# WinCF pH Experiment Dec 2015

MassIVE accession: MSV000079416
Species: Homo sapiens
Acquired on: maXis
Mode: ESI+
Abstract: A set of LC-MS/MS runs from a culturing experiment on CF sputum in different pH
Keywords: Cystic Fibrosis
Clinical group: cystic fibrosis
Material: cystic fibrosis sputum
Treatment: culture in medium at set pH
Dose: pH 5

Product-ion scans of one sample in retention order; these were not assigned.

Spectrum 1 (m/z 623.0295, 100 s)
<pre>
(188.0699, 42%)
(225.9177, 26%)
(283.0512, 41%)
(303.0835, 37%)
(316.8518, 26%)
(333.9490, 32%)
(349.9466, 25%)
(361.0978, 24%)
(372.0021, 37%)
(379.3075, 34%)
(394.1551, 40%)
(395.1740, 35%)
(427.0110, 30%)
(429.2199, 29%)
(430.8112, 43%)
(448.8000, 36%)
(455.9973, 29%)
(477.9847, 60%)
(480.4761, 36%)
(540.0040, 100%)
(541.0095, 26%)
(548.8832, 28%)
(558.0145, 39%)
(562.0253, 26%)
(567.2168, 35%)
(588.1201, 26%)
(620.4095, 28%)
(623.0346, 52%)
</pre>

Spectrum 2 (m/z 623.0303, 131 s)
<pre>
(195.0298, 23%)
(207.0989, 26%)
(273.8890, 25%)
(285.1323, 20%)
(332.0266, 20%)
(370.9908, 27%)
(371.9756, 31%)
(375.1648, 22%)
(392.9683, 22%)
(415.9714, 25%)
(431.9511, 24%)
(435.1965, 26%)
(455.9886, 24%)
(473.1447, 26%)
(475.9856, 34%)
(477.9785, 15%)
(487.1625, 20%)
(510.2331, 27%)
(522.9841, 39%)
(523.7709, 27%)
(524.8634, 27%)
(532.0200, 21%)
(540.0073, 86%)
(541.0361, 16%)
(542.2992, 19%)
(546.8503, 15%)
(612.8522, 29%)
(623.0291, 100%)
</pre>

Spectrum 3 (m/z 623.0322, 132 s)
<pre>
(127.9922, 44%)
(217.0632, 25%)
(279.0953, 20%)
(285.1592, 22%)
(351.1753, 27%)
(362.1264, 22%)
(366.1514, 24%)
(384.8686, 27%)
(388.9707, 22%)
(392.0270, 24%)
(421.8346, 24%)
(438.8787, 29%)
(446.9535, 21%)
(448.8636, 19%)
(456.1415, 23%)
(458.8501, 31%)
(475.9845, 30%)
(476.9881, 23%)
(477.9900, 34%)
(522.9841, 20%)
(524.9545, 17%)
(532.9650, 19%)
(540.0063, 42%)
(540.0609, 18%)
(540.9945, 21%)
(569.2693, 25%)
(604.8467, 31%)
(623.0392, 100%)
</pre>

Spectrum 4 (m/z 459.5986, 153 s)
<pre>
(97.0281, 35%)
(110.0360, 8%)
(112.0500, 70%)
(113.0487, 8%)
(126.0687, 12%)
(134.0349, 8%)
(136.0604, 38%)
(137.0510, 8%)
(142.0529, 9%)
(143.1163, 9%)
(152.0563, 100%)
(193.0995, 8%)
(242.1498, 8%)
(248.0883, 9%)
(291.0779, 8%)
(308.1440, 8%)
(323.0788, 10%)
(324.0658, 8%)
(330.0566, 13%)
(335.0911, 12%)
(344.2138, 8%)
(348.0687, 17%)
(359.0649, 8%)
(364.8707, 8%)
(374.9262, 11%)
(398.1757, 8%)
(413.2108, 10%)
(444.0917, 10%)
</pre>

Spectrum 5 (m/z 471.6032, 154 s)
<pre>
(126.0676, 13%)
(136.0597, 24%)
(136.0818, 18%)
(152.0556, 100%)
(153.0577, 13%)
(155.0440, 16%)
(156.0729, 15%)
(162.0575, 12%)
(171.0698, 13%)
(187.1079, 12%)
(188.0554, 13%)
(189.0835, 14%)
(193.0029, 12%)
(214.1355, 13%)
(215.1418, 30%)
(229.1536, 20%)
(274.1326, 15%)
(277.1228, 14%)
(279.1353, 14%)
(280.1658, 12%)
(328.1656, 14%)
(332.0810, 14%)
(354.2256, 13%)
(355.1654, 16%)
(373.2420, 14%)
(379.0060, 14%)
(422.7048, 16%)
(446.0420, 13%)
</pre>

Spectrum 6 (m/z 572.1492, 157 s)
<pre>
(112.0499, 18%)
(112.0819, 8%)
(129.0627, 8%)
(135.0279, 10%)
(136.0602, 12%)
(140.0649, 7%)
(141.0902, 8%)
(152.0573, 100%)
(153.0550, 23%)
(155.0769, 8%)
(161.0568, 14%)
(172.0671, 7%)
(187.1106, 9%)
(187.1460, 9%)
(201.0952, 8%)
(216.0867, 7%)
(239.1552, 7%)
(256.1269, 7%)
(268.0966, 10%)
(286.1391, 7%)
(304.1230, 10%)
(345.1807, 8%)
(425.1812, 9%)
(462.1906, 9%)
(504.7112, 10%)
(519.9108, 8%)
(554.1828, 9%)
(561.6630, 7%)
</pre>

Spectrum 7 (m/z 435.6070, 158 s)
<pre>
(112.0507, 59%)
(127.0874, 14%)
(130.0719, 19%)
(136.0585, 90%)
(137.0637, 26%)
(138.0560, 14%)
(141.1043, 14%)
(152.0555, 100%)
(155.0835, 14%)
(175.1185, 14%)
(187.1092, 20%)
(212.1358, 15%)
(216.0864, 91%)
(225.0850, 14%)
(226.1495, 15%)
(227.1777, 15%)
(233.0855, 13%)
(245.0913, 14%)
(250.0019, 13%)
(268.1877, 16%)
(307.2512, 20%)
(332.0738, 14%)
(332.6732, 14%)
(341.1115, 13%)
(341.9859, 15%)
(371.0330, 15%)
(384.2098, 16%)
(428.1007, 14%)
</pre>

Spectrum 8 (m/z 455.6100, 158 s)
<pre>
(112.0499, 24%)
(135.0325, 12%)
(136.0602, 60%)
(138.0549, 7%)
(144.0620, 7%)
(150.0743, 7%)
(152.0542, 100%)
(153.0569, 15%)
(154.0258, 7%)
(156.0704, 9%)
(166.0677, 7%)
(183.0565, 7%)
(186.0846, 8%)
(187.0698, 8%)
(211.1409, 10%)
(216.0893, 12%)
(232.0910, 8%)
(278.1363, 7%)
(287.1399, 7%)
(300.7073, 8%)
(326.2057, 7%)
(330.1528, 8%)
(332.0732, 9%)
(336.1982, 7%)
(403.3453, 7%)
(428.1871, 8%)
(434.0899, 8%)
(436.0471, 8%)
</pre>

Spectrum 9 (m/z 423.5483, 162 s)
<pre>
(101.0721, 13%)
(112.0508, 100%)
(127.0569, 13%)
(128.0730, 10%)
(129.0670, 22%)
(129.1016, 15%)
(136.0604, 68%)
(143.1161, 10%)
(153.0600, 10%)
(167.1171, 10%)
(171.0754, 10%)
(183.1089, 10%)
(189.0834, 57%)
(213.1135, 10%)
(216.0853, 39%)
(217.0939, 13%)
(222.1240, 14%)
(227.9181, 10%)
(231.1589, 10%)
(249.1223, 10%)
(264.1269, 10%)
(304.9552, 10%)
(305.0532, 11%)
(314.0659, 11%)
(323.2249, 11%)
(389.1624, 13%)
(393.1934, 10%)
(417.1882, 10%)
</pre>

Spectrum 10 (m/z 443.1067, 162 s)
<pre>
(112.0518, 11%)
(120.0889, 8%)
(130.0879, 8%)
(136.0616, 64%)
(152.0559, 100%)
(153.0571, 11%)
(155.0784, 8%)
(166.0651, 8%)
(169.1328, 9%)
(187.1012, 11%)
(200.9963, 8%)
(216.0837, 23%)
(226.9348, 9%)
(229.1512, 12%)
(234.0970, 9%)
(245.1066, 8%)
(262.1486, 9%)
(287.1025, 8%)
(296.1805, 9%)
(303.1561, 9%)
(324.1047, 8%)
(327.1432, 8%)
(328.1134, 10%)
(345.1693, 8%)
(346.0138, 10%)
(352.6591, 8%)
(359.2491, 8%)
(441.1927, 8%)
</pre>

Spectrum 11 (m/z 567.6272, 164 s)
<pre>
(63.9960, 15%)
(112.0499, 100%)
(120.0824, 19%)
(125.0717, 17%)
(144.0638, 15%)
(147.0768, 17%)
(153.0526, 16%)
(166.0882, 16%)
(186.0704, 21%)
(192.0776, 28%)
(193.0855, 17%)
(195.1184, 16%)
(198.1094, 17%)
(227.1115, 18%)
(252.1627, 16%)
(314.1399, 17%)
(323.0568, 15%)
(332.0696, 15%)
(370.1945, 16%)
(400.1930, 15%)
(419.0297, 18%)
(451.1743, 18%)
(453.1907, 16%)
(489.6971, 16%)
(492.0623, 16%)
(500.9083, 15%)
(502.2039, 21%)
(522.2565, 16%)
</pre>

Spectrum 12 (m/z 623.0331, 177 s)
<pre>
(112.0469, 92%)
(128.1067, 97%)
(136.0588, 61%)
(136.0843, 95%)
(155.0289, 56%)
(161.0591, 92%)
(217.0863, 56%)
(244.0774, 100%)
(279.1348, 82%)
(338.1068, 63%)
(353.0138, 66%)
(411.1558, 82%)
(416.8673, 71%)
(436.2416, 89%)
(436.8023, 94%)
(441.1633, 76%)
(448.2146, 79%)
(454.1983, 84%)
(460.1961, 87%)
(467.9433, 69%)
(476.2148, 82%)
(481.6880, 84%)
(485.1805, 86%)
(504.8579, 66%)
(519.8058, 79%)
(557.2375, 86%)
(557.3126, 58%)
(621.4990, 74%)
</pre>

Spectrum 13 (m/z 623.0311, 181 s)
<pre>
(112.0488, 100%)
(178.0507, 46%)
(199.1462, 41%)
(208.0900, 45%)
(213.0865, 47%)
(230.1326, 38%)
(233.1674, 49%)
(264.1045, 53%)
(268.1193, 44%)
(287.1400, 47%)
(290.0461, 42%)
(325.1294, 50%)
(349.9134, 53%)
(373.1267, 38%)
(385.0675, 56%)
(437.2102, 37%)
(447.9248, 43%)
(455.2206, 39%)
(476.0079, 54%)
(477.9966, 45%)
(489.9791, 42%)
(494.0095, 52%)
(517.8955, 54%)
(525.7610, 37%)
(540.0035, 68%)
(546.0416, 41%)
(621.2521, 41%)
(623.0350, 71%)
</pre>

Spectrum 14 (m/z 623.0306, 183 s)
<pre>
(126.0563, 46%)
(127.0470, 32%)
(129.1033, 32%)
(136.0589, 32%)
(151.1257, 28%)
(226.9978, 35%)
(256.1293, 35%)
(262.1469, 55%)
(286.1334, 41%)
(292.9189, 34%)
(338.9154, 30%)
(340.0803, 30%)
(342.0445, 39%)
(372.9652, 32%)
(404.9397, 37%)
(405.1878, 29%)
(410.9465, 29%)
(453.0301, 30%)
(478.0086, 58%)
(484.6993, 32%)
(488.9980, 32%)
(519.0994, 35%)
(520.2414, 35%)
(533.8646, 32%)
(538.5555, 32%)
(540.0057, 50%)
(542.1461, 40%)
(623.0316, 100%)
</pre>

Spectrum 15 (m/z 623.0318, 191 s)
<pre>
(127.0089, 28%)
(175.0658, 14%)
(204.0916, 24%)
(222.1123, 22%)
(238.0313, 21%)
(290.0002, 21%)
(311.9383, 19%)
(323.1143, 16%)
(343.0086, 15%)
(352.9694, 15%)
(358.8237, 24%)
(368.0024, 21%)
(404.8878, 17%)
(410.8902, 24%)
(411.9548, 16%)
(415.9591, 17%)
(423.1870, 14%)
(433.2038, 15%)
(447.9752, 17%)
(454.0421, 14%)
(455.9800, 17%)
(502.8459, 20%)
(505.1846, 17%)
(506.0384, 16%)
(516.2228, 18%)
(540.0046, 40%)
(567.1083, 14%)
(623.0353, 100%)
</pre>

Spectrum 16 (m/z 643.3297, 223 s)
<pre>
(111.0718, 7%)
(115.0561, 7%)
(132.0989, 11%)
(138.0558, 7%)
(143.1162, 7%)
(171.1113, 8%)
(201.1204, 7%)
(209.0919, 11%)
(229.1521, 100%)
(230.1562, 18%)
(231.1632, 9%)
(245.0714, 12%)
(256.2166, 9%)
(286.1393, 34%)
(287.1566, 7%)
(302.0978, 7%)
(342.1349, 13%)
(361.2227, 8%)
(387.0438, 7%)
(387.1918, 9%)
(388.1993, 14%)
(399.1678, 10%)
(415.1841, 19%)
(425.2916, 10%)
(497.3553, 7%)
(512.2325, 20%)
(529.1989, 10%)
(643.3235, 12%)
</pre>

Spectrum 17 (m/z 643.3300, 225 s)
<pre>
(127.0828, 5%)
(132.1015, 8%)
(157.0952, 5%)
(171.1133, 6%)
(181.0982, 7%)
(209.0904, 7%)
(214.1469, 10%)
(216.1034, 5%)
(227.1027, 5%)
(229.1525, 100%)
(230.1562, 11%)
(231.1529, 4%)
(231.1832, 5%)
(286.1367, 18%)
(302.0974, 11%)
(341.1869, 7%)
(369.1720, 10%)
(382.2053, 5%)
(387.1879, 11%)
(388.1935, 6%)
(414.2173, 9%)
(415.1817, 19%)
(416.1695, 5%)
(474.5420, 5%)
(496.2341, 5%)
(512.2184, 5%)
(513.2728, 5%)
(643.3239, 9%)
</pre>

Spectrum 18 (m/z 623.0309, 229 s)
<pre>
(101.0711, 40%)
(102.0488, 49%)
(127.0896, 42%)
(130.0470, 56%)
(138.0582, 47%)
(155.0761, 89%)
(170.0572, 42%)
(260.1905, 46%)
(273.0440, 41%)
(314.9758, 38%)
(320.0876, 45%)
(329.9866, 38%)
(363.0008, 38%)
(368.0940, 39%)
(382.2133, 46%)
(387.1104, 41%)
(387.2356, 38%)
(394.0567, 38%)
(414.9542, 42%)
(441.0637, 45%)
(465.9892, 55%)
(496.8635, 42%)
(499.2149, 43%)
(535.0966, 43%)
(540.0034, 100%)
(558.0150, 66%)
(585.2122, 43%)
(623.0275, 82%)
</pre>

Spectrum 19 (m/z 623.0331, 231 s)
<pre>
(188.0963, 44%)
(195.1214, 42%)
(197.1119, 74%)
(204.1030, 47%)
(222.8834, 42%)
(252.1345, 58%)
(297.1156, 42%)
(298.0690, 43%)
(366.1476, 49%)
(373.9682, 44%)
(395.7595, 74%)
(401.9372, 54%)
(411.0233, 42%)
(413.1906, 55%)
(413.9870, 53%)
(415.1122, 53%)
(415.7768, 48%)
(416.9654, 44%)
(436.1841, 48%)
(471.5460, 47%)
(477.9785, 44%)
(483.1428, 52%)
(503.1805, 57%)
(506.2354, 50%)
(542.8873, 47%)
(552.3358, 43%)
(563.5586, 63%)
(623.0310, 100%)
</pre>

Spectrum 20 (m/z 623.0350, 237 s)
<pre>
(129.0988, 34%)
(132.0998, 40%)
(153.0500, 31%)
(203.1017, 29%)
(227.1267, 42%)
(242.1435, 37%)
(244.0870, 29%)
(294.8138, 38%)
(299.0720, 34%)
(303.1114, 31%)
(306.0396, 34%)
(309.1602, 36%)
(325.1437, 46%)
(338.1401, 31%)
(340.3004, 31%)
(383.2206, 31%)
(398.9375, 32%)
(399.2314, 34%)
(412.8914, 29%)
(440.2374, 35%)
(444.6867, 31%)
(486.8991, 35%)
(496.7571, 38%)
(540.0045, 35%)
(541.0082, 31%)
(546.1205, 38%)
(600.3276, 30%)
(623.0358, 100%)
</pre>

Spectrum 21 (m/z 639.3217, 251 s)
<pre>
(108.0506, 15%)
(116.0712, 16%)
(126.0519, 17%)
(138.0511, 14%)
(187.1105, 14%)
(187.1404, 26%)
(190.1192, 14%)
(203.1008, 100%)
(204.0817, 17%)
(211.1437, 13%)
(215.1372, 14%)
(259.0949, 15%)
(274.1291, 17%)
(285.1187, 17%)
(286.1068, 13%)
(286.1469, 16%)
(290.1354, 37%)
(313.1824, 21%)
(327.1362, 18%)
(358.0521, 15%)
(371.1822, 15%)
(396.2736, 14%)
(468.2491, 15%)
(486.2468, 18%)
(500.2713, 24%)
(562.8884, 14%)
(595.9128, 13%)
(623.2673, 16%)
</pre>

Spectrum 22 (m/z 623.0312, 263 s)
<pre>
(120.0802, 61%)
(133.0565, 79%)
(144.1024, 61%)
(147.0719, 97%)
(155.1130, 75%)
(187.1049, 82%)
(198.1317, 81%)
(204.1425, 76%)
(215.1312, 74%)
(227.0994, 69%)
(253.1231, 62%)
(258.1068, 86%)
(289.0020, 62%)
(293.0411, 75%)
(296.0675, 67%)
(370.9865, 100%)
(403.1771, 81%)
(424.8609, 83%)
(430.8604, 62%)
(444.8764, 71%)
(466.0487, 75%)
(475.9850, 71%)
(477.6649, 79%)
(496.9781, 78%)
(542.7800, 69%)
(580.1152, 72%)
(617.3133, 89%)
(618.8801, 64%)
</pre>

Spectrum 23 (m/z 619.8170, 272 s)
<pre>
(101.0792, 70%)
(120.0804, 79%)
(129.0537, 87%)
(143.0688, 96%)
(172.1088, 98%)
(189.1201, 73%)
(200.1350, 78%)
(201.1272, 97%)
(203.0649, 87%)
(219.1437, 81%)
(225.1179, 94%)
(247.1370, 76%)
(284.1898, 100%)
(310.8334, 78%)
(340.8692, 87%)
(367.2136, 70%)
(401.1883, 73%)
(441.8867, 70%)
(455.2546, 70%)
(460.2779, 76%)
(476.1462, 81%)
(486.2152, 82%)
(520.7543, 72%)
(532.2356, 98%)
(549.2798, 96%)
(573.7272, 76%)
(584.8806, 84%)
(599.3346, 76%)
</pre>

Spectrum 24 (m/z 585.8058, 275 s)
<pre>
(106.0493, 11%)
(120.0760, 12%)
(132.0815, 12%)
(132.1067, 11%)
(166.0831, 11%)
(175.0658, 11%)
(185.0982, 11%)
(203.0982, 48%)
(204.1058, 10%)
(249.1601, 11%)
(263.0974, 10%)
(282.1384, 10%)
(300.1538, 100%)
(301.1598, 14%)
(357.2168, 10%)
(373.1650, 12%)
(374.1718, 12%)
(390.1987, 11%)
(402.1802, 11%)
(405.3720, 11%)
(408.7451, 11%)
(426.2146, 10%)
(435.1839, 12%)
(447.3064, 11%)
(475.9377, 10%)
(510.3002, 16%)
(520.2370, 12%)
(583.0499, 10%)
</pre>

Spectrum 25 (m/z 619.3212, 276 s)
<pre>
(106.0596, 64%)
(120.0795, 100%)
(173.0881, 46%)
(213.1300, 50%)
(216.1313, 46%)
(219.1469, 68%)
(221.0972, 54%)
(240.1646, 65%)
(247.1400, 99%)
(271.1486, 56%)
(322.1680, 54%)
(329.1998, 57%)
(330.1997, 62%)
(362.1713, 79%)
(362.2247, 50%)
(365.1363, 55%)
(384.2405, 50%)
(407.1952, 59%)
(441.2974, 53%)
(447.2644, 47%)
(476.8967, 54%)
(489.0245, 50%)
(496.2477, 50%)
(535.2666, 63%)
(548.2596, 76%)
(567.7712, 52%)
(615.3151, 65%)
(617.7684, 50%)
</pre>

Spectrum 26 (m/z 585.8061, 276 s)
<pre>
(120.0778, 15%)
(202.1284, 13%)
(203.1042, 15%)
(207.0675, 14%)
(215.1374, 29%)
(230.1207, 18%)
(233.1599, 13%)
(261.1535, 19%)
(263.1331, 11%)
(286.1437, 13%)
(300.1518, 100%)
(301.1595, 15%)
(303.2065, 12%)
(331.1570, 11%)
(366.6615, 11%)
(379.6875, 13%)
(399.0172, 14%)
(432.2158, 12%)
(456.7788, 12%)
(469.2621, 12%)
(485.6544, 14%)
(487.2987, 12%)
(501.4964, 14%)
(503.1205, 16%)
(510.2018, 12%)
(569.3122, 16%)
(569.3928, 13%)
(570.3705, 13%)
</pre>

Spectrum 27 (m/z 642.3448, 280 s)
<pre>
(93.0450, 16%)
(120.0779, 11%)
(129.1008, 11%)
(156.0800, 12%)
(183.1460, 13%)
(203.1024, 22%)
(219.0678, 17%)
(229.1176, 17%)
(229.1538, 20%)
(230.1532, 12%)
(241.1294, 12%)
(243.1308, 12%)
(243.1774, 11%)
(279.2143, 11%)
(282.1418, 12%)
(300.1537, 100%)
(302.1562, 16%)
(326.1727, 11%)
(348.7051, 14%)
(438.7195, 12%)
(480.0572, 12%)
(491.6826, 11%)
(539.3115, 13%)
(553.4704, 12%)
(562.9911, 14%)
(567.7654, 14%)
(573.8354, 11%)
(640.3886, 14%)
</pre>

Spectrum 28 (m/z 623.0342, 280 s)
<pre>
(104.0403, 40%)
(110.0588, 34%)
(117.0562, 35%)
(120.0801, 82%)
(173.0721, 36%)
(201.1144, 41%)
(213.0908, 51%)
(219.1501, 43%)
(230.9622, 41%)
(234.9827, 34%)
(246.0409, 36%)
(252.1276, 35%)
(290.0606, 36%)
(291.2027, 49%)
(300.1105, 41%)
(331.2113, 38%)
(342.9380, 43%)
(351.2527, 34%)
(352.9575, 34%)
(391.1489, 47%)
(427.2035, 38%)
(440.4117, 41%)
(470.8761, 38%)
(476.0236, 42%)
(488.8302, 36%)
(540.0026, 64%)
(567.2208, 46%)
(623.0329, 100%)
</pre>

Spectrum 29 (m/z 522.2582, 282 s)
<pre>
(89.1089, 15%)
(92.0603, 14%)
(100.0723, 13%)
(156.0778, 15%)
(158.9570, 16%)
(184.0692, 17%)
(199.1826, 15%)
(203.0705, 15%)
(205.1000, 15%)
(206.0987, 16%)
(221.1209, 13%)
(222.8803, 13%)
(227.1057, 22%)
(235.1203, 16%)
(259.1045, 13%)
(265.2785, 13%)
(286.1042, 23%)
(293.1231, 15%)
(302.1471, 100%)
(303.1532, 25%)
(326.1674, 18%)
(361.2718, 15%)
(389.1966, 18%)
(399.1789, 21%)
(424.8654, 13%)
(461.9211, 14%)
(465.7788, 18%)
(479.1134, 15%)
</pre>

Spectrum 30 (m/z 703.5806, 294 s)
<pre>
(129.1033, 20%)
(177.0864, 12%)
(184.0715, 100%)
(215.1377, 18%)
(229.1534, 13%)
(237.1211, 13%)
(269.9877, 13%)
(312.8975, 15%)
(360.2296, 22%)
(376.1934, 12%)
(379.1218, 12%)
(398.7548, 15%)
(450.9802, 12%)
(471.2652, 11%)
(475.2396, 12%)
(550.0018, 12%)
(550.8740, 13%)
(555.3530, 11%)
(565.0317, 12%)
(583.3427, 17%)
(586.0587, 13%)
(598.9692, 12%)
(619.8651, 12%)
(640.8777, 12%)
(643.7698, 15%)
(645.0011, 15%)
(690.8127, 12%)
(701.8809, 14%)
</pre>

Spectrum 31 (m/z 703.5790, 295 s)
<pre>
(104.1053, 13%)
(122.0554, 15%)
(129.1010, 11%)
(155.0810, 25%)
(177.1049, 13%)
(184.0698, 100%)
(186.0704, 22%)
(227.1026, 14%)
(229.1504, 12%)
(237.1242, 11%)
(254.1396, 12%)
(267.1305, 16%)
(278.1428, 13%)
(299.0856, 12%)
(304.1193, 14%)
(328.0645, 16%)
(337.1063, 14%)
(340.1390, 12%)
(341.2288, 13%)
(343.1153, 15%)
(359.1061, 14%)
(426.8715, 12%)
(485.1196, 12%)
(489.3235, 15%)
(530.0086, 15%)
(534.2505, 13%)
(575.0228, 12%)
(576.8214, 14%)
</pre>

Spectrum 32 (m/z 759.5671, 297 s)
<pre>
(120.0824, 11%)
(146.0612, 8%)
(159.0923, 7%)
(184.0701, 100%)
(185.0721, 14%)
(186.0786, 6%)
(187.1405, 6%)
(216.0216, 7%)
(231.0925, 9%)
(231.1197, 8%)
(236.1059, 7%)
(295.1483, 9%)
(302.1429, 8%)
(323.2035, 8%)
(353.1933, 6%)
(399.2034, 6%)
(400.7899, 7%)
(403.1494, 7%)
(412.1846, 6%)
(416.2022, 6%)
(417.1721, 6%)
(418.2041, 6%)
(429.0346, 8%)
(497.3065, 6%)
(532.2626, 7%)
(623.5530, 6%)
(639.3436, 8%)
(757.5551, 8%)
</pre>

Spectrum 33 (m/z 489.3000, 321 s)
<pre>
(113.0624, 14%)
(120.0822, 11%)
(121.1039, 11%)
(126.0226, 18%)
(149.0237, 12%)
(152.0555, 12%)
(196.1274, 10%)
(213.0831, 10%)
(223.1263, 10%)
(229.1891, 14%)
(244.2542, 13%)
(247.1335, 12%)
(251.1164, 11%)
(252.1528, 11%)
(258.1864, 10%)
(273.1091, 11%)
(279.1611, 11%)
(280.9742, 15%)
(298.2159, 12%)
(300.0175, 10%)
(369.2421, 11%)
(390.6575, 14%)
(407.3829, 16%)
(413.2683, 39%)
(414.2671, 14%)
(419.4890, 12%)
(470.2868, 44%)
(489.3016, 100%)
</pre>

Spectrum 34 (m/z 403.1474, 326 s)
<pre>
(119.0845, 9%)
(126.1008, 9%)
(133.0999, 10%)
(135.0773, 9%)
(143.1041, 12%)
(162.1001, 11%)
(167.1195, 9%)
(173.0878, 10%)
(175.0181, 10%)
(203.1438, 14%)
(213.0629, 11%)
(214.9590, 10%)
(224.1728, 12%)
(225.0935, 10%)
(237.1606, 9%)
(239.0717, 10%)
(245.0690, 11%)
(253.9935, 11%)
(264.2655, 14%)
(290.1046, 15%)
(304.2159, 11%)
(319.1984, 12%)
(330.2316, 12%)
(342.2426, 10%)
(359.0792, 9%)
(367.1752, 44%)
(394.3441, 9%)
(403.1480, 100%)
</pre>

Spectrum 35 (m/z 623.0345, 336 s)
<pre>
(133.0611, 47%)
(177.0493, 39%)
(184.0739, 51%)
(216.0800, 42%)
(223.1592, 45%)
(233.0792, 47%)
(260.0139, 57%)
(274.9458, 58%)
(282.2781, 68%)
(291.1047, 45%)
(300.8449, 40%)
(304.1261, 61%)
(322.2677, 49%)
(333.0014, 44%)
(333.9453, 40%)
(340.2855, 42%)
(341.2580, 56%)
(351.2159, 50%)
(358.0782, 59%)
(373.1379, 51%)
(411.2043, 43%)
(438.2038, 53%)
(510.0664, 50%)
(540.0046, 75%)
(562.3175, 47%)
(564.1387, 42%)
(565.9864, 46%)
(623.0318, 100%)
</pre>

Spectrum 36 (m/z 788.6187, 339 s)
<pre>
(120.0803, 11%)
(123.0788, 10%)
(125.0028, 9%)
(142.9522, 11%)
(172.0513, 9%)
(181.1009, 9%)
(184.0715, 100%)
(337.2669, 10%)
(353.1896, 9%)
(355.2475, 11%)
(364.2289, 15%)
(380.1017, 10%)
(432.8065, 14%)
(437.2100, 12%)
(441.1512, 9%)
(453.2078, 9%)
(453.4914, 10%)
(456.2728, 12%)
(488.2158, 11%)
(564.8615, 11%)
(578.5080, 13%)
(584.9570, 12%)
(605.5497, 16%)
(648.7123, 13%)
(686.4514, 9%)
(696.1263, 10%)
(712.1629, 15%)
(760.8362, 13%)
</pre>

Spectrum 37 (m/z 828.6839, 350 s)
<pre>
(58.9810, 13%)
(145.0584, 10%)
(164.9167, 11%)
(170.0413, 12%)
(173.1349, 12%)
(184.0705, 100%)
(185.0763, 22%)
(187.0803, 11%)
(209.1146, 10%)
(211.2098, 16%)
(252.2603, 13%)
(264.2703, 15%)
(265.2716, 11%)
(273.0666, 11%)
(282.2855, 12%)
(308.3629, 14%)
(412.2931, 13%)
(437.1877, 22%)
(438.2658, 14%)
(478.2210, 11%)
(560.9366, 11%)
(563.1328, 16%)
(575.9758, 11%)
(576.9304, 13%)
(648.6280, 11%)
(736.8613, 12%)
(787.9026, 11%)
(810.6689, 16%)
</pre>

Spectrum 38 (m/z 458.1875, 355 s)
<pre>
(107.0875, 4%)
(135.0775, 4%)
(136.9214, 7%)
(140.1422, 4%)
(156.9629, 4%)
(162.9465, 4%)
(192.8781, 3%)
(217.0729, 4%)
(231.1496, 4%)
(241.2127, 3%)
(244.1672, 4%)
(272.8365, 3%)
(303.2264, 7%)
(307.0518, 4%)
(317.1714, 3%)
(319.1902, 75%)
(320.1951, 18%)
(321.2301, 6%)
(322.2495, 3%)
(332.2323, 3%)
(337.2032, 100%)
(338.2030, 22%)
(339.1747, 4%)
(341.1951, 3%)
(353.2014, 3%)
(355.2155, 19%)
(356.2154, 3%)
(417.1552, 5%)
</pre>

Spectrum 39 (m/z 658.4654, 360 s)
<pre>
(126.0851, 7%)
(144.0593, 9%)
(162.0748, 11%)
(184.0715, 8%)
(212.1034, 8%)
(244.2612, 100%)
(244.8853, 11%)
(245.2641, 16%)
(264.2654, 8%)
(268.9853, 9%)
(339.2480, 8%)
(340.3107, 7%)
(343.2288, 10%)
(381.1133, 10%)
(415.2531, 10%)
(420.2631, 9%)
(436.9598, 8%)
(437.1703, 7%)
(438.9734, 7%)
(439.0568, 10%)
(439.1695, 8%)
(441.2924, 8%)
(460.1701, 8%)
(476.2144, 12%)
(486.1833, 9%)
(498.8896, 8%)
(541.3493, 7%)
(571.1146, 7%)
</pre>

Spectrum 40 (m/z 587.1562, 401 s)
<pre>
(95.0055, 10%)
(105.0669, 12%)
(114.1389, 12%)
(120.0814, 14%)
(185.1684, 12%)
(194.0840, 15%)
(199.1460, 10%)
(255.1420, 13%)
(261.0343, 16%)
(271.9674, 10%)
(286.3098, 15%)
(287.1194, 11%)
(287.3081, 16%)
(291.2336, 10%)
(292.2013, 11%)
(308.0075, 11%)
(314.1927, 12%)
(318.2334, 16%)
(348.0636, 11%)
(361.1696, 13%)
(364.2856, 10%)
(368.9944, 10%)
(497.3817, 12%)
(499.2014, 12%)
(525.2637, 10%)
(543.1415, 10%)
(551.1829, 17%)
(587.1532, 100%)
</pre>

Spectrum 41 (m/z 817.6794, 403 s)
<pre>
(97.0959, 3%)
(104.1073, 5%)
(125.0020, 4%)
(139.1440, 3%)
(184.0714, 100%)
(185.0724, 15%)
(186.0758, 6%)
(231.1469, 3%)
(259.0724, 3%)
(265.2460, 3%)
(301.2727, 3%)
(315.2226, 3%)
(319.1491, 3%)
(339.2888, 6%)
(356.0722, 3%)
(377.2003, 3%)
(512.1923, 3%)
(518.3050, 10%)
(525.2988, 3%)
(544.3237, 3%)
(545.3353, 4%)
(579.5411, 3%)
(634.6422, 3%)
(662.4246, 4%)
(672.7076, 3%)
(673.6000, 3%)
(675.6290, 3%)
(813.5602, 3%)
</pre>

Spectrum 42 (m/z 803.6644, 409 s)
<pre>
(104.1079, 7%)
(140.1352, 8%)
(184.0718, 100%)
(185.0749, 16%)
(186.0730, 11%)
(204.0885, 6%)
(245.0971, 6%)
(272.2886, 7%)
(276.1469, 7%)
(316.2644, 6%)
(363.2465, 6%)
(365.1510, 5%)
(387.2820, 6%)
(419.1893, 7%)
(427.3229, 5%)
(437.2760, 6%)
(466.2546, 5%)
(476.2711, 5%)
(478.3255, 5%)
(484.2787, 5%)
(485.2734, 6%)
(502.2971, 5%)
(504.3330, 8%)
(521.4341, 5%)
(525.2908, 7%)
(543.1320, 6%)
(547.2865, 7%)
(552.1386, 5%)
</pre>

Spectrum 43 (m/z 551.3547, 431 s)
<pre>
(104.1081, 9%)
(105.1116, 8%)
(162.9440, 9%)
(165.1618, 7%)
(184.0733, 59%)
(214.9182, 8%)
(251.0870, 8%)
(256.3053, 9%)
(259.0849, 9%)
(264.2655, 9%)
(270.3145, 39%)
(271.3166, 19%)
(272.2582, 8%)
(272.3094, 8%)
(279.1579, 10%)
(281.1677, 9%)
(326.7259, 7%)
(327.2292, 10%)
(364.2928, 8%)
(367.3178, 14%)
(391.1096, 8%)
(399.3340, 9%)
(405.1071, 8%)
(477.2303, 8%)
(478.3243, 7%)
(479.2562, 7%)
(509.2491, 9%)
(551.3553, 100%)
</pre>

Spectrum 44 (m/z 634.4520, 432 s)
<pre>
(121.0644, 35%)
(127.1463, 22%)
(131.0688, 15%)
(133.0848, 100%)
(134.0850, 17%)
(147.0817, 21%)
(164.9216, 11%)
(165.0887, 29%)
(167.1016, 25%)
(177.1110, 71%)
(178.1120, 11%)
(184.0699, 33%)
(191.1057, 12%)
(247.2014, 44%)
(279.1609, 15%)
(291.2277, 41%)
(292.2350, 17%)
(301.1303, 15%)
(311.1970, 10%)
(315.1779, 12%)
(318.2186, 12%)
(319.2186, 14%)
(335.2519, 16%)
(349.1665, 12%)
(415.7107, 12%)
(442.1946, 10%)
(491.2909, 17%)
(491.3957, 14%)
</pre>

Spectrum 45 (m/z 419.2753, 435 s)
<pre>
(106.0758, 5%)
(122.0948, 5%)
(125.0938, 4%)
(156.0329, 4%)
(176.0638, 4%)
(183.9988, 4%)
(184.0712, 6%)
(187.0718, 4%)
(196.2139, 4%)
(199.0898, 4%)
(204.0743, 4%)
(226.2403, 4%)
(229.0117, 4%)
(271.2137, 4%)
(293.1313, 8%)
(294.1367, 6%)
(295.2032, 4%)
(304.1848, 6%)
(305.2189, 5%)
(307.1182, 4%)
(315.1764, 4%)
(319.2731, 4%)
(320.1689, 4%)
(333.1658, 9%)
(347.3256, 4%)
(376.3008, 4%)
(377.2385, 4%)
(419.2756, 100%)
</pre>

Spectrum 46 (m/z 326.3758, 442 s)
<pre>
(73.9081, 12%)
(99.0406, 15%)
(109.1006, 16%)
(112.1131, 13%)
(112.9925, 14%)
(119.0872, 16%)
(120.0887, 13%)
(130.0692, 16%)
(136.1165, 12%)
(151.1100, 14%)
(157.1023, 11%)
(170.0592, 11%)
(178.9984, 14%)
(179.0995, 18%)
(179.1447, 24%)
(181.0977, 12%)
(184.0714, 15%)
(184.2062, 15%)
(186.2183, 40%)
(187.1372, 16%)
(219.9600, 13%)
(238.1563, 15%)
(267.1558, 13%)
(286.3070, 19%)
(288.1538, 12%)
(310.3417, 12%)
(319.1980, 11%)
(326.3742, 100%)
</pre>

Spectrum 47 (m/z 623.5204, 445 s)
<pre>
(166.0955, 12%)
(184.0716, 35%)
(211.0963, 13%)
(229.1137, 10%)
(240.0961, 13%)
(256.0409, 10%)
(264.2685, 17%)
(287.1963, 10%)
(311.2601, 14%)
(313.2097, 12%)
(321.1367, 12%)
(321.2372, 76%)
(321.3077, 12%)
(322.2421, 46%)
(323.2531, 100%)
(324.2552, 24%)
(325.2607, 22%)
(332.1306, 12%)
(341.2609, 14%)
(342.2606, 12%)
(389.2714, 13%)
(395.3115, 11%)
(475.4204, 11%)
(480.3792, 12%)
(540.0099, 11%)
(561.5529, 10%)
(573.3111, 10%)
(612.8600, 11%)
</pre>

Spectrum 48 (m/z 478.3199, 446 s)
<pre>
(123.0785, 12%)
(141.0236, 13%)
(154.9370, 10%)
(162.9439, 11%)
(162.9972, 13%)
(184.0726, 11%)
(207.1441, 11%)
(209.1949, 10%)
(210.9669, 11%)
(226.1324, 12%)
(227.0451, 11%)
(240.0315, 10%)
(249.0967, 15%)
(264.2750, 16%)
(266.1398, 11%)
(309.3306, 11%)
(327.2144, 12%)
(341.2991, 16%)
(343.2256, 10%)
(354.0075, 12%)
(361.2406, 12%)
(370.2166, 11%)
(419.2649, 10%)
(441.1668, 12%)
(444.3208, 14%)
(464.2600, 15%)
(476.4023, 12%)
(478.3207, 100%)
</pre>

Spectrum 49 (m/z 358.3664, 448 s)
<pre>
(95.0847, 12%)
(97.0624, 12%)
(105.0658, 13%)
(105.0850, 13%)
(106.0832, 18%)
(111.0464, 13%)
(111.1155, 11%)
(114.0940, 12%)
(124.9971, 12%)
(149.1329, 17%)
(182.1990, 11%)
(184.0708, 18%)
(189.1578, 12%)
(199.1092, 14%)
(254.2803, 12%)
(264.2632, 20%)
(270.0850, 13%)
(294.3080, 14%)
(296.2928, 14%)
(314.3439, 23%)
(315.3428, 12%)
(324.3628, 26%)
(339.2148, 11%)
(339.3430, 11%)
(340.3535, 17%)
(340.3920, 20%)
(341.3509, 13%)
(358.3649, 100%)
</pre>

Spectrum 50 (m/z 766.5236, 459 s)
<pre>
(164.0087, 16%)
(182.9026, 8%)
(184.0716, 100%)
(185.0744, 33%)
(187.0881, 13%)
(241.0642, 7%)
(279.0394, 9%)
(333.1420, 7%)
(351.2484, 10%)
(366.1489, 7%)
(381.8350, 8%)
(384.3837, 9%)
(423.2551, 7%)
(451.7939, 9%)
(466.3395, 8%)
(468.3688, 15%)
(491.6994, 8%)
(504.3431, 8%)
(509.5308, 7%)
(510.1997, 7%)
(579.5442, 7%)
(589.4674, 13%)
(607.4865, 11%)
(678.6534, 8%)
(741.5136, 7%)
(753.5965, 8%)
(762.6074, 8%)
(763.6075, 10%)
</pre>

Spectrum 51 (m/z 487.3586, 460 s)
<pre>
(121.0644, 13%)
(124.9980, 10%)
(132.1039, 11%)
(137.1319, 14%)
(146.1568, 8%)
(159.0944, 8%)
(166.0851, 9%)
(170.1136, 9%)
(180.9559, 8%)
(201.0634, 7%)
(205.1602, 12%)
(216.9159, 8%)
(243.1832, 9%)
(286.3242, 8%)
(310.3487, 9%)
(313.2025, 9%)
(313.2764, 9%)
(328.0670, 10%)
(334.3514, 9%)
(339.2255, 8%)
(371.2843, 10%)
(380.2866, 11%)
(442.2946, 8%)
(446.2250, 10%)
(465.8202, 9%)
(484.4149, 9%)
(485.5604, 8%)
(487.3591, 100%)
</pre>
